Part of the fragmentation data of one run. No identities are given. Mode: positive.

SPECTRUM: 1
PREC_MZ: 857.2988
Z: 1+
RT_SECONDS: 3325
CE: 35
337.1635:21.8%;
485.3896:22.1%;
710.7507:20.7%;
728.2843:100.0%;
729.3215:37.1%;
782.3957:41.2%;
809.3455:22.0%;
826.1455:22.7%;
839.5295:65.8%;
841.4348:26.9%

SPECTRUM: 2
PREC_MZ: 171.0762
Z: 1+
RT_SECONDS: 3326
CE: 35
88.9570:41.9%;
109.1034:7.6%;
110.9944:7.3%;
124.8981:7.6%;
126.0540:33.3%;
129.0516:11.5%;
130.0139:100.0%;
142.9566:20.3%;
153.0253:46.5%;
154.0630:14.7%

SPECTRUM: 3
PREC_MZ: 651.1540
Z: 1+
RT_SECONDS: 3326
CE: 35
271.0941:100.0%;
403.2250:4.3%;
433.1564:6.8%;
519.2343:65.5%;
564.9569:4.2%;
632.4718:2.4%;
633.4223:2.5%

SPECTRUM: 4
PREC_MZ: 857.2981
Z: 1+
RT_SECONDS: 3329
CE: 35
399.3039:17.0%;
485.3096:40.5%;
560.3115:31.1%;
653.1732:19.2%;
710.3951:26.1%;
728.1929:100.0%;
782.3289:34.4%;
791.7633:19.7%;
838.7615:29.8%;
839.5992:41.4%

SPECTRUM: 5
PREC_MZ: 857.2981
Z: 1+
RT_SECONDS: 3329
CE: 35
485.2083:49.8%;
560.1440:40.8%;
728.3292:100.0%;
729.3992:70.7%;
782.5764:71.9%;
797.1584:31.2%;
822.3375:32.2%;
839.5297:79.6%;
840.4864:58.5%;
842.7983:31.0%

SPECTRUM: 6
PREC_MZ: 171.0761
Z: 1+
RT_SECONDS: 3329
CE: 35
71.9145:4.1%;
89.0112:33.4%;
111.0604:5.6%;
124.8902:8.9%;
125.9112:45.6%;
128.9603:6.4%;
130.0416:100.0%;
142.9842:16.5%;
152.9882:32.7%;
154.0659:13.2%

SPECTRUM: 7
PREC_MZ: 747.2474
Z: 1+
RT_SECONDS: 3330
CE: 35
271.0966:100.0%;
272.0613:16.2%;
433.1061:54.3%;
434.1447:9.7%;
585.2681:9.8%;
586.4022:3.4%;
729.3380:3.3%

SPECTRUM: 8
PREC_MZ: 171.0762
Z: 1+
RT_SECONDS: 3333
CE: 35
72.0610:4.6%;
88.9504:32.4%;
109.1239:4.4%;
125.0460:6.2%;
126.1081:42.3%;
128.8327:8.5%;
130.0142:100.0%;
142.9542:21.0%;
153.0520:45.3%;
154.0766:8.0%

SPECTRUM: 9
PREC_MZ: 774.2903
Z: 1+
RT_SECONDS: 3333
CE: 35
591.3828:12.6%;
609.2921:16.6%;
627.2702:33.7%;
645.2869:28.2%;
699.5067:8.9%;
720.4315:26.7%;
737.7391:10.2%;
738.3859:62.2%;
742.3584:8.1%;
756.3390:100.0%

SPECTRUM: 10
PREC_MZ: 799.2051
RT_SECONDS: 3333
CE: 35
235.1070:19.4%;
271.0634:100.0%;
323.2161:17.2%;
433.1287:36.6%;
617.1172:26.6%;
637.0471:15.3%;
669.2343:28.0%;
754.2972:28.6%;
780.3316:19.2%;
781.3967:23.4%

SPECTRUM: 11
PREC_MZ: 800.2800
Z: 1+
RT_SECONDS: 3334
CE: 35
271.0884:29.8%;
406.2107:48.2%;
596.3740:36.9%;
653.3369:36.5%;
671.3160:99.8%;
707.4528:20.6%;
725.2763:17.7%;
755.8351:19.9%;
756.5492:100.0%;
782.2878:75.5%

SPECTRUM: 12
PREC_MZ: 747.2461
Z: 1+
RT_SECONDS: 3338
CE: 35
271.1049:100.0%;
433.1308:51.3%;
584.8321:2.3%;
585.4473:10.5%;
599.3467:2.7%;
600.3836:2.4%;
617.4355:2.6%;
728.2637:3.0%;
729.5256:4.2%

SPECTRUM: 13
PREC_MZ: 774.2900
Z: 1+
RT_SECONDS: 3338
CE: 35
591.2632:10.4%;
609.3038:18.1%;
627.3491:24.7%;
645.3442:22.8%;
699.3779:13.1%;
720.2907:35.6%;
738.3140:100.0%;
742.3965:8.3%;
755.5781:13.3%;
756.3634:75.6%

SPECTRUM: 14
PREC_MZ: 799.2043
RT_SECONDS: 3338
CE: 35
235.1683:22.9%;
271.0550:100.0%;
323.1920:29.4%;
349.1165:19.0%;
433.0866:46.1%;
617.2116:26.9%;
669.4554:35.0%;
754.5165:14.7%;
780.3560:24.3%;
781.3764:18.2%

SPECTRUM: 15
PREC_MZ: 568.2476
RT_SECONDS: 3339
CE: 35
181.0104:3.3%;
310.1614:3.9%;
388.2972:10.9%;
403.2485:10.4%;
421.2394:100.0%;
438.7449:3.0%;
439.3860:8.9%;
493.2726:12.2%;
549.6256:2.3%;
550.3495:8.4%

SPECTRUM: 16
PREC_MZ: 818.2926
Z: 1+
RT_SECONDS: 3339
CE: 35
614.2825:11.5%;
653.5107:7.9%;
671.3509:40.6%;
688.3363:12.4%;
689.4378:74.4%;
725.3829:5.4%;
743.4468:6.7%;
782.5139:10.5%;
799.6358:14.3%;
800.4351:100.0%

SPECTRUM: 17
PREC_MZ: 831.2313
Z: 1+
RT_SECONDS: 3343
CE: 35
271.0818:100.0%;
313.1664:5.6%;
433.0855:6.5%;
519.1594:85.7%;
547.3199:8.2%;
565.3171:11.2%;
583.3059:13.4%;
795.2398:4.2%;
812.7364:6.4%;
813.3542:20.1%

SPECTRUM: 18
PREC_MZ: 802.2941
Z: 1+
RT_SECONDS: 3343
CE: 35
580.3599:17.0%;
598.4052:16.8%;
654.6412:16.8%;
655.4061:98.4%;
672.3126:24.0%;
673.3671:74.2%;
727.3957:13.3%;
766.4112:15.5%;
783.6193:25.4%;
784.3830:100.0%

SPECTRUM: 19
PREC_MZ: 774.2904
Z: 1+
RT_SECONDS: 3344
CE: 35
591.3743:11.9%;
609.3935:20.0%;
627.4201:31.6%;
645.4091:30.6%;
699.3724:12.4%;
720.2977:32.8%;
738.4252:81.3%;
742.3473:26.6%;
755.8653:34.9%;
756.4770:100.0%

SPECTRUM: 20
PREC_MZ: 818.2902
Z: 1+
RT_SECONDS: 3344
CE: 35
596.4272:9.6%;
614.4305:11.8%;
653.4768:9.3%;
670.5733:13.2%;
671.4373:50.5%;
688.5291:17.6%;
689.2955:71.1%;
743.3809:11.1%;
799.3328:11.9%;
800.4111:100.0%

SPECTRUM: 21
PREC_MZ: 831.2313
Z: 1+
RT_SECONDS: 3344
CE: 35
271.0610:100.0%;
272.0872:13.2%;
433.1425:7.7%;
519.1949:91.8%;
520.1689:15.3%;
547.2765:5.6%;
565.3367:6.3%;
583.3160:11.5%;
813.2435:20.5%;
814.2418:10.9%

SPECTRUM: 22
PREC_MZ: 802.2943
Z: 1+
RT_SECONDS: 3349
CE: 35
493.3272:8.1%;
580.2565:19.7%;
598.3416:15.5%;
655.2521:100.0%;
672.5538:15.7%;
673.3906:51.7%;
727.4156:9.4%;
766.3036:12.7%;
783.3420:15.2%;
784.4601:87.2%

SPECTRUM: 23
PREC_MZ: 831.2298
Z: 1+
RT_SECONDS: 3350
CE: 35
271.1730:100.0%;
433.1398:6.0%;
519.2078:80.9%;
547.2932:4.4%;
565.3508:4.8%;
583.3799:12.5%;
745.2537:5.4%;
795.1801:4.9%;
812.6660:4.5%;
813.3304:15.6%

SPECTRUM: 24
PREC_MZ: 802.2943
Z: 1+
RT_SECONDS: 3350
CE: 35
580.3122:16.2%;
598.2950:17.2%;
655.3552:85.7%;
656.3585:16.6%;
673.3398:60.3%;
674.3170:14.3%;
727.2930:8.7%;
766.4033:11.7%;
784.3046:100.0%;
785.3784:18.0%

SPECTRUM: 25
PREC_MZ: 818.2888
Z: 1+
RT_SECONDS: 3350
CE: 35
596.1801:21.4%;
613.8477:10.6%;
614.4656:11.9%;
653.5032:10.0%;
671.2847:77.7%;
688.3280:14.5%;
689.2996:100.0%;
782.3810:7.3%;
799.5010:14.6%;
800.3730:82.1%

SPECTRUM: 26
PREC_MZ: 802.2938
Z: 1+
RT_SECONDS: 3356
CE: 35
580.2704:18.9%;
598.3603:18.7%;
654.6346:14.2%;
655.4123:100.0%;
672.7849:13.9%;
673.4063:54.9%;
727.3724:12.2%;
766.4799:14.5%;
783.4823:17.7%;
784.3973:97.9%

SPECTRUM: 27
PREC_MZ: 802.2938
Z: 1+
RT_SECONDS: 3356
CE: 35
580.2786:15.8%;
598.3474:17.3%;
655.3688:85.4%;
656.3824:9.2%;
673.3732:56.9%;
674.3860:8.5%;
727.3495:11.2%;
766.3356:11.1%;
784.3336:100.0%;
785.4217:7.2%

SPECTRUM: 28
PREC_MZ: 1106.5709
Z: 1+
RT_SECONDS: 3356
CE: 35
325.1167:91.7%;
667.3049:34.2%;
943.4689:53.1%;
944.8390:71.7%;
959.7262:40.2%;
984.8922:72.5%;
991.9843:89.8%;
1060.8345:100.0%;
1062.1331:32.3%;
1087.9910:41.7%

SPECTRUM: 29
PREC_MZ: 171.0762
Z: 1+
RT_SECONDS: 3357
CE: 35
88.9617:32.6%;
109.1046:3.7%;
111.0765:4.6%;
112.8862:3.6%;
124.9682:5.4%;
126.0211:37.2%;
129.9195:100.0%;
142.9847:19.9%;
153.0831:32.1%;
154.0777:14.4%

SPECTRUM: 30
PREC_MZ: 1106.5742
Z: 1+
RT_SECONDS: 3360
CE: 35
664.1705:34.7%;
754.8340:31.5%;
769.4086:26.7%;
809.3861:24.7%;
855.9683:36.2%;
923.8634:35.2%;
971.5836:52.6%;
974.3149:96.7%;
1086.5376:100.0%;
1088.2290:65.8%

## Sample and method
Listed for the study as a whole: Petroselinum crispum, blank sample
MS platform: LTQ-FT (Thermo Fisher Scientific)
Sample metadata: organism: Petroselinum crispum; tissue: root; treatment: cultivation shelf grown, 34S labeled
Study: LC-MS analysis of parsley
Accession: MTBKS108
